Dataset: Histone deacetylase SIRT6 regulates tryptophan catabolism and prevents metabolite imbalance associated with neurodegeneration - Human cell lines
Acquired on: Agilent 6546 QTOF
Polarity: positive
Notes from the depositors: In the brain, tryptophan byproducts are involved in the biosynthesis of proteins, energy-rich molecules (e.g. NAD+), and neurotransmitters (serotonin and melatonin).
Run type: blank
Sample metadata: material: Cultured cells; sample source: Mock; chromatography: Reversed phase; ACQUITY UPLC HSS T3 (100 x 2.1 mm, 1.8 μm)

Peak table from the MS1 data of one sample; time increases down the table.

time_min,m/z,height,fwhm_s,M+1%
9.45,778.478,1.1e4,10,-
9.45,813.717,1.1e4,28,-
9.45,766.514,1.0e4,8,-
9.47,916.066,1.7e4,39,-
9.47,778.495,1.4e4,21,-
9.47,805.187,1.4e4,16,-
9.47,916.136,1.4e4,39,-
9.47,830.282,1.3e4,36,-
9.47,948.749,1.2e4,18,-
9.47,830.344,1.2e4,40,-
9.47,885.633,1.2e4,44,-
9.47,983.923,1.1e4,25,-
9.47,830.437,1.1e4,34,-
9.47,948.719,1.1e4,13,-
9.47,942.087,1.1e4,9,-
9.47,885.467,1.1e4,15,-
9.49,167.106,2.5e4,8,-
9.49,857.065,1.7e4,43,-
9.49,942.111,1.6e4,11,-
9.49,948.784,1.4e4,38,-
9.49,994.439,1.4e4,33,-
9.49,885.600,1.4e4,41,-
9.49,857.098,1.4e4,46,-
9.49,813.830,1.3e4,14,-
9.49,916.033,1.3e4,26,-
9.49,873.341,1.2e4,20,-
9.49,895.063,1.2e4,10,-
9.49,438.777,1.0e4,6,-
9.49,983.778,9.6e3,16,-
9.49,983.853,9.6e3,15,-
9.51,948.855,1.5e4,20,-
9.51,873.328,1.5e4,40,-
9.51,830.217,1.4e4,20,-
9.51,805.089,1.1e4,58,-
9.51,918.682,1.0e4,18,-
9.51,805.923,1.0e4,11,-
9.51,967.712,1.0e4,15,-
9.51,781.501,9.9e3,14,-
9.51,986.015,9.7e3,11,-
9.53,895.097,1.6e4,45,-
9.53,805.213,1.4e4,44,-
9.53,857.128,1.4e4,44,-
9.53,942.212,1.3e4,24,-
9.53,830.373,1.3e4,31,-
9.53,983.963,1.0e4,8,-
9.55,967.571,1.4e4,14,-
9.55,805.151,1.2e4,40,-
9.55,813.921,1.2e4,23,-
9.55,852.713,1.1e4,19,-
9.55,795.789,1.1e4,18,-
9.55,873.196,1.1e4,11,-
9.55,907.053,9.9e3,6,-
9.55,948.603,9.7e3,19,137
9.57,852.639,1.7e4,41,-
9.57,830.312,1.6e4,25,-
9.57,994.491,1.3e4,53,-
9.57,805.274,1.2e4,34,-
9.57,888.070,1.2e4,14,-
9.57,778.563,1.1e4,15,-
9.57,873.395,1.1e4,29,-
9.57,983.813,1.1e4,20,-
9.57,805.173,1.1e4,9,-
9.57,994.548,1.0e4,15,-
9.57,870.031,1.0e4,15,-
9.57,992.497,1.0e4,9,-
9.57,926.961,9.5e3,15,-
9.59,852.534,1.6e4,9,-
9.59,895.109,1.5e4,19,-
9.59,852.420,1.4e4,16,-
9.59,813.863,1.2e4,10,-
9.59,885.500,1.1e4,36,-
9.59,813.974,9.9e3,8,-
9.59,927.011,9.7e3,13,-
9.59,832.581,9.6e3,15,-
9.59,830.187,9.5e3,24,-
9.61,942.196,1.4e4,24,-
9.61,813.773,1.3e4,29,-
9.61,852.384,1.2e4,23,-
9.61,795.846,1.0e4,24,-
9.61,869.882,9.6e3,10,-
9.61,948.620,9.0e3,10,-
9.64,179.106,3.0e4,5,-
9.64,852.613,1.8e4,51,-
9.64,942.134,1.4e4,18,-
9.64,832.715,1.3e4,11,-
9.64,857.000,1.2e4,44,-
9.64,830.222,1.2e4,20,-
9.64,795.776,1.2e4,9,-
9.64,918.035,1.1e4,14,-
9.64,991.124,1.1e4,78,-
9.64,986.115,9.8e3,64,-
9.64,967.728,9.1e3,8,-
9.66,968.708,1.2e4,45,-
9.66,906.927,1.2e4,5,-
9.66,926.640,1.2e4,14,-
9.66,967.693,1.1e4,11,-
9.66,968.853,1.1e4,15,-
9.66,994.425,1.1e4,9,-
9.66,789.463,9.5e3,8,-
9.68,946.951,1.4e4,127,-
9.68,967.522,1.4e4,8,-
9.68,967.596,1.4e4,15,-
9.68,885.566,1.3e4,31,-
9.68,991.321,1.3e4,24,-
9.68,830.400,1.2e4,28,-
9.68,805.061,1.2e4,21,-
9.68,778.449,1.1e4,24,-
9.68,968.801,1.1e4,13,-
9.68,870.015,1.0e4,10,-
9.68,967.667,9.5e3,23,-
9.70,303.254,1.7e4,6,-
9.70,852.668,1.5e4,39,-
9.70,852.509,1.5e4,13,-
9.70,967.506,1.3e4,48,-
9.70,947.277,1.1e4,13,-
9.70,155.106,1.1e4,14,-
9.70,917.915,1.1e4,21,-
9.70,942.005,1.0e4,16,-
9.70,947.305,1.0e4,6,-
9.70,983.851,9.5e3,9,-
9.70,968.632,9.4e3,15,-
9.70,90.513,9.2e3,19,-
9.70,991.448,9.1e3,8,-
9.72,994.474,1.4e4,23,-
9.72,967.477,1.4e4,31,-
9.72,994.448,1.3e4,20,-
9.72,948.891,1.3e4,25,-
9.72,805.121,1.3e4,45,-
9.72,916.002,1.2e4,13,-
9.72,948.644,1.2e4,36,-
9.72,813.796,1.1e4,15,-
9.72,942.236,1.0e4,18,-
9.72,918.051,1.0e4,9,-
9.72,947.555,9.5e3,14,115
9.74,813.842,1.4e4,28,-
9.74,926.695,1.3e4,16,-
9.74,918.080,1.3e4,10,-
9.74,873.272,1.3e4,6,-
9.74,991.437,1.2e4,25,-
9.74,895.186,1.2e4,9,-
9.74,917.896,1.2e4,19,-
9.74,389.250,1.2e4,5,-
9.74,942.064,1.1e4,21,-
9.74,991.259,1.1e4,29,-
9.74,947.532,1.0e4,10,-
9.74,870.131,1.0e4,15,-
9.74,819.884,9.3e3,14,-
9.74,852.965,9.2e3,13,-
9.76,736.503,1.8e4,10,-
9.76,648.452,1.5e4,13,-
9.76,697.433,1.4e4,11,-
9.76,832.672,1.2e4,9,-
9.76,869.961,1.2e4,5,-
9.76,948.856,1.1e4,21,-
9.76,832.792,1.1e4,8,-
9.76,991.738,1.0e4,8,-
9.76,609.380,9.9e3,6,-
9.76,813.689,9.8e3,21,-
9.78,780.530,1.5e4,13,78
9.78,948.752,1.5e4,41,-
9.78,741.459,1.4e4,10,-
9.78,994.383,1.3e4,25,-
9.78,870.033,1.3e4,36,-
9.78,991.378,1.2e4,58,-
9.78,653.407,1.2e4,11,-
9.78,918.022,1.2e4,21,-
9.78,942.179,1.2e4,8,-
9.78,926.723,1.2e4,13,-
9.78,917.982,1.1e4,10,-
9.78,947.291,1.0e4,9,-
9.78,933.001,1.0e4,10,-
9.78,604.425,9.1e3,10,-
9.80,692.477,1.6e4,13,-
9.80,948.678,1.4e4,38,-
9.80,873.365,1.4e4,24,-
9.80,873.169,1.0e4,9,-
9.80,916.170,9.9e3,16,-
9.80,926.993,9.8e3,10,-
9.80,994.564,9.6e3,20,-
9.80,873.779,9.5e3,9,-
9.80,832.881,9.3e3,23,-
9.82,852.485,1.7e4,19,63
9.82,852.589,1.6e4,19,-
9.82,926.708,1.4e4,19,-
9.82,852.704,1.2e4,39,-
9.82,852.890,1.1e4,11,-
9.82,986.164,1.1e4,25,-
9.82,445.786,1.0e4,8,-
9.82,824.556,1.0e4,8,-
9.82,832.623,9.2e3,6,-
9.84,266.078,6.3e4,4,-
9.84,941.973,1.7e4,80,73
9.84,852.446,1.6e4,6,63
9.84,947.174,1.4e4,14,-
9.84,870.096,1.2e4,13,-
9.84,832.728,1.2e4,25,-
9.84,991.198,1.2e4,38,-
9.84,835.882,1.2e4,11,-
9.84,895.000,1.1e4,19,-
9.84,852.734,1.1e4,33,-
9.84,873.242,1.1e4,11,-
9.84,947.208,1.1e4,13,-
9.84,873.470,1.0e4,14,-
9.84,994.265,9.6e3,10,-
9.84,926.791,9.1e3,15,-
9.87,926.737,1.4e4,18,-
9.87,869.986,1.3e4,18,-
9.87,942.208,1.3e4,11,-
9.87,947.235,1.2e4,31,-
9.87,967.521,1.2e4,5,-
9.87,926.626,1.2e4,11,-
9.87,928.007,1.1e4,8,-
9.87,991.450,1.1e4,8,-
9.87,888.532,9.4e3,8,-
9.87,949.957,9.2e3,16,-
9.89,852.554,1.9e4,24,-
9.89,968.830,1.6e4,11,-
9.89,968.765,1.5e4,29,-
9.89,968.787,1.2e4,21,102
9.89,888.131,1.2e4,11,-
9.89,870.178,1.1e4,13,-
9.89,873.435,1.1e4,8,-
9.89,795.784,1.1e4,6,-
9.89,968.875,1.1e4,30,98
9.89,967.583,1.0e4,9,-
9.89,948.609,9.5e3,11,-
9.89,852.863,9.4e3,13,-
9.91,222.146,4.2e4,11,-
9.91,200.164,4.2e4,11,-
9.91,852.569,1.8e4,49,-
9.91,991.244,1.5e4,43,-
9.91,991.272,1.4e4,16,-
9.91,991.654,1.1e4,18,-
9.91,870.110,1.0e4,11,-
9.91,804.400,9.8e3,20,-
9.93,852.687,1.4e4,19,-
9.93,968.815,1.4e4,35,-
9.93,926.614,1.2e4,34,88
9.93,789.547,1.2e4,21,-
9.93,832.703,1.2e4,20,-
9.93,983.888,1.2e4,40,-
9.93,947.071,1.2e4,23,116
9.93,947.306,1.2e4,10,-
9.93,906.954,1.1e4,29,-
9.93,832.771,1.1e4,10,-
9.93,830.375,1.1e4,13,-
9.93,947.329,1.1e4,13,-
9.93,819.869,1.1e4,9,-
9.93,856.965,1.1e4,15,-
9.93,895.054,1.1e4,16,-
9.93,947.358,1.1e4,21,-
9.93,908.390,1.0e4,11,-
9.93,968.901,1.0e4,29,-
9.93,968.936,1.0e4,15,-
9.93,870.460,1.0e4,10,-
9.93,852.973,1.0e4,15,-
9.93,948.009,1.0e4,15,-
9.93,873.172,9.8e3,5,-
9.95,315.264,6.8e4,5,-
9.95,315.177,4.0e4,8,-
9.95,293.195,1.8e4,6,-
9.95,926.802,1.1e4,9,-
9.95,967.552,1.1e4,29,-
9.95,853.050,1.1e4,20,-
9.95,942.130,1.1e4,15,-
9.95,869.893,1.1e4,26,-
9.95,852.417,1.1e4,9,-
9.95,852.763,1.1e4,11,-
9.95,941.293,1.0e4,14,-
9.95,906.868,9.9e3,10,-
9.95,947.973,9.9e3,10,-
9.95,927.236,9.3e3,9,-
9.95,991.587,9.2e3,9,111
9.95,927.396,9.1e3,13,-
9.97,994.472,1.4e4,9,-
9.97,888.104,1.4e4,25,-
9.97,906.998,1.3e4,16,-
9.97,122.089,1.3e4,13,-
9.97,968.847,1.2e4,18,-
9.97,805.181,1.1e4,35,-
9.97,926.826,1.1e4,28,-
9.97,969.169,9.9e3,24,-
9.97,947.118,9.7e3,10,110
9.99,262.237,6.8e4,5,-
9.99,243.156,1.7e4,11,-
9.99,852.628,1.6e4,21,-
9.99,869.945,1.5e4,19,-
9.99,926.775,1.4e4,25,-
9.99,895.178,1.3e4,16,-
9.99,947.187,1.2e4,24,-
9.99,852.383,1.2e4,25,-
9.99,221.115,1.1e4,8,-
9.99,873.346,1.0e4,15,-
9.99,853.148,9.5e3,19,-
9.99,916.104,9.2e3,10,-
10.01,907.056,1.5e4,55,97
10.01,907.723,1.4e4,56,87
10.01,873.191,1.3e4,8,-
10.01,895.039,1.1e4,26,-
10.01,992.151,1.1e4,16,-
10.01,926.517,1.1e4,10,-
10.01,949.456,1.1e4,75,-
10.01,835.948,1.0e4,18,-
10.01,908.064,9.6e3,13,-
10.03,873.316,1.4e4,10,-
10.03,852.674,1.4e4,35,-
10.03,948.731,1.2e4,9,-
10.03,991.685,1.2e4,15,-
10.03,991.446,1.1e4,10,103
10.03,835.991,1.1e4,6,-
10.03,968.989,1.1e4,33,-
10.03,820.051,1.1e4,9,-
10.03,926.937,1.0e4,25,-
10.03,888.254,1.0e4,9,-
10.03,891.968,9.2e3,15,-
10.03,947.500,9.1e3,6,-
10.05,888.145,1.3e4,34,-
10.05,906.918,1.2e4,21,-
10.05,968.927,1.1e4,10,-
10.05,888.029,1.1e4,35,-
10.05,836.068,1.1e4,9,-
10.05,888.974,1.0e4,11,-
10.05,907.605,9.7e3,9,-
10.05,942.221,9.3e3,10,-
10.07,926.628,1.5e4,13,-
10.07,906.900,1.3e4,29,117
10.07,991.320,1.2e4,15,-
10.07,907.032,1.1e4,8,-
10.07,948.786,1.1e4,14,-
10.07,942.042,1.1e4,13,-
10.07,888.209,1.1e4,9,-
10.07,869.956,1.1e4,9,-
10.07,888.561,1.0e4,6,-
10.10,926.754,1.5e4,36,-
10.10,991.283,1.3e4,13,-
10.10,991.428,1.2e4,20,-
10.10,852.473,1.1e4,15,-
10.10,947.290,1.1e4,16,-
10.10,994.443,1.0e4,40,-
10.10,992.045,9.3e3,23,-
10.12,223.141,3.9e4,6,-
10.12,947.665,1.2e4,14,-
10.12,939.497,1.0e4,29,-
10.12,907.085,1.0e4,28,-
10.12,916.066,9.4e3,18,-
10.14,907.388,2.0e4,50,-
10.14,852.657,1.6e4,10,-
10.14,968.677,1.2e4,19,-
10.14,474.806,1.2e4,10,-
10.14,430.780,1.1e4,13,-
10.14,991.599,1.1e4,16,-
10.14,968.482,1.0e4,23,-
10.14,947.525,9.8e3,21,-
10.14,907.293,9.8e3,11,-
10.14,991.617,9.7e3,13,-
10.14,143.039,9.3e3,19,-
10.14,947.706,9.2e3,10,-
10.16,305.183,1.9e4,11,-
10.16,838.570,1.4e4,14,-
10.16,452.793,1.3e4,11,-
10.16,869.996,1.2e4,14,-
10.16,888.081,1.1e4,23,-
10.16,496.819,1.0e4,11,-
10.16,888.006,9.5e3,10,-
10.16,873.296,9.5e3,13,-
10.16,994.273,9.1e3,10,-
10.18,750.520,1.9e4,16,-
10.18,799.500,1.3e4,14,-
10.18,931.984,1.1e4,50,69
10.18,945.948,1.1e4,190,-
10.18,882.595,1.1e4,11,-
10.18,907.009,1.0e4,21,-
10.18,947.844,1.0e4,19,-
10.18,969.204,9.9e3,10,-
10.20,711.448,1.6e4,14,-
10.20,794.545,1.5e4,15,-
10.20,843.527,1.0e4,9,-
10.20,941.998,9.3e3,18,-
10.20,941.431,9.1e3,9,-
10.20,926.516,9.0e3,19,-
10.22,169.122,2.1e4,35,-
10.22,706.493,1.8e4,15,-
10.22,755.474,1.6e4,14,-
10.22,852.442,9.8e3,16,-
10.22,917.967,9.5e3,13,-
10.22,991.516,9.4e3,20,-
10.24,191.104,2.7e4,18,-
10.24,662.467,1.5e4,14,-
10.24,667.422,1.5e4,14,-
10.24,907.050,1.4e4,33,-
10.24,852.480,1.0e4,19,-
10.26,618.441,1.1e4,11,-
10.26,623.397,1.1e4,13,-
10.26,947.232,9.4e3,6,-
10.28,994.993,9.9e3,16,-
10.28,991.431,9.8e3,23,-
10.28,895.091,9.6e3,11,-
10.28,939.484,9.5e3,14,-
10.30,186.221,1.4e4,11,-
10.30,994.508,1.2e4,69,-
